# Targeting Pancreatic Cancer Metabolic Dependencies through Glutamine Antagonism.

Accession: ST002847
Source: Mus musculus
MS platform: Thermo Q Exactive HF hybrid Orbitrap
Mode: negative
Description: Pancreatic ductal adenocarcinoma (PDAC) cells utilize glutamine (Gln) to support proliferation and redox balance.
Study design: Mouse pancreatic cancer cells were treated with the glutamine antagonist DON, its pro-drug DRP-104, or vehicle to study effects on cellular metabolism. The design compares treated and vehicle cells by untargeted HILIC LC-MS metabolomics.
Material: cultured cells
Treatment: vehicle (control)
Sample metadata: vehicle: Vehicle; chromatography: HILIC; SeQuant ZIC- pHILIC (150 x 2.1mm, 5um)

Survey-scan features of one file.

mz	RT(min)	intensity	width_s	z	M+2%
110.0235	6.70	8.5e4	11	-	-
205.8315	6.70	4.1e4	39	-	-
78.0496	6.73	3.4e4	13	-	-
78.0265	6.73	3.4e4	7	-	-
112.0156	6.73	3.2e4	20	-	-
173.0923	6.75	9.8e4	33	-	-
128.0346	6.75	6.7e4	55	-	-
166.0912	6.75	6.5e4	16	-	-
121.9344	6.75	5.6e4	6	-	-
121.9572	6.75	4.4e4	15	-	-
78.0260	6.75	4.3e4	6	-	-
78.0491	6.75	4.2e4	6	-	-
196.0277	6.75	4.1e4	16	-	-
78.0373	6.75	3.0e4	6	-	-
414.0890	6.75	2.9e4	33	-	-
417.1617	6.77	1.2e5	19	-	-
110.0235	6.77	1.0e5	9	-	-
494.1196	6.77	5.6e4	19	-	-
383.0751	6.77	3.2e4	24	-	-
164.1079	6.80	6.4e4	16	-	-
174.1386	6.80	4.8e4	16	-	-
129.0121	6.80	4.2e4	71	-	-
413.1663	6.80	3.1e4	28	-	-
121.9580	6.82	5.0e4	6	-	-
121.9132	6.82	4.9e4	23	-	-
78.0503	6.82	4.5e4	9	-	-
156.0745	6.82	3.9e4	14	-	-
125.8987	6.85	1.3e5	16	-	-
127.9826	6.85	7.8e4	31	-	-
174.0562	6.85	6.9e4	17	-	-
121.9353	6.85	6.1e4	6	-	-
94.9625	6.85	5.8e4	27	-	-
78.0273	6.85	4.8e4	17	-	-
78.0385	6.85	4.0e4	6	-	-
425.0119	6.85	3.2e4	22	-	-
780.5731	6.85	3.2e4	247	-	-
178.0171	6.85	3.1e4	17	-	-
274.1400	6.85	3.1e4	30	-	-
152.0346	6.85	2.6e4	15	-	-
135.0578	6.87	1.8e5	7	-	-
